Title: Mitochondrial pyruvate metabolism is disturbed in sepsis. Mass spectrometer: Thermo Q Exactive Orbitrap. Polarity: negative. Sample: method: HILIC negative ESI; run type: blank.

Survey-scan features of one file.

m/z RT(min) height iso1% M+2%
88.004 0.77 1.0e6 - -
96.960 0.77 7.3e5 - -
102.020 0.77 4.6e5 - -
113.000 0.77 3.8e5 - -
141.017 0.78 7.5e6 - -
196.983 0.79 1.3e5 - -
281.005 0.79 9.6e4 - -
323.016 0.79 9.4e4 - -
146.988 0.79 7.7e4 - -
192.994 0.80 1.4e6 4 -
235.041 0.80 3.7e5 - -
239.018 0.80 1.1e5 - -
457.403 0.80 1.0e5 - -
109.009 0.80 8.8e4 - -
172.831 0.80 8.7e4 - -
136.862 0.80 6.5e4 - -
180.974 0.80 6.0e4 - -
209.014 0.80 5.4e4 - -
256.992 0.81 9.2e5 - -
178.978 0.81 6.6e5 - -
150.983 0.81 4.4e5 - -
134.865 0.81 4.4e5 - -
134.866 0.81 3.0e5 - -
242.977 0.81 2.9e5 - -
136.863 0.81 2.1e5 - -
299.003 0.81 2.1e5 - -
206.973 0.81 1.4e5 - -
221.984 0.81 1.3e5 - -
182.955 0.81 9.6e4 - -
228.961 0.81 7.7e4 - -
125.874 0.81 6.3e4 - -
268.943 0.81 5.4e4 - -
223.005 0.81 5.3e4 - -
221.853 0.82 2.1e5 - -
141.868 0.82 1.2e5 - -
223.850 0.82 7.0e4 - -
168.976 0.82 4.4e4 - -
219.856 0.83 2.0e5 - -
224.979 0.83 7.8e4 - -
225.935 0.83 6.4e4 - -
106.993 0.83 5.4e4 - -
271.008 0.84 4.3e5 - -
284.987 0.84 9.6e4 - -
169.834 0.84 8.1e4 - -
266.989 0.84 4.5e4 - -
304.982 0.85 7.9e4 - -
193.953 0.85 5.9e4 - -
309.958 0.85 4.3e4 - -
205.840 0.86 1.8e5 - -
313.019 0.86 9.4e4 - -
143.865 0.86 6.9e4 - -
287.020 0.86 4.3e4 - -
158.847 0.86 4.0e4 - -
182.992 0.86 3.5e4 - -
197.809 0.87 2.4e6 2 44
195.812 0.87 1.8e6 - -
160.842 0.87 6.2e5 - -
162.840 0.87 5.5e5 - -
201.803 0.87 2.3e5 - -
164.837 0.87 1.7e5 - -
193.816 0.87 1.2e5 - -
167.837 0.87 9.4e4 - -
161.876 0.87 6.6e4 - -
209.835 0.87 5.4e4 - -
126.881 0.87 4.6e4 - -
215.185 0.87 4.0e4 - -
177.845 0.88 2.2e5 - -
179.842 0.88 2.0e5 - -
207.837 0.88 1.7e5 - -
122.895 0.88 1.7e5 - -
283.968 0.88 1.4e5 - -
157.863 0.88 1.1e5 - -
159.879 0.88 1.1e5 - -
285.966 0.88 9.8e4 - -
228.997 0.88 8.7e4 - -
159.860 0.88 7.8e4 - -
306.979 0.88 6.1e4 - -
230.993 0.88 5.7e4 - -
181.840 0.88 5.4e4 - -
151.052 0.88 3.6e4 - -
199.109 0.92 3.3e4 - -
139.999 0.94 3.3e4 - -
141.017 0.96 1.4e7 - -
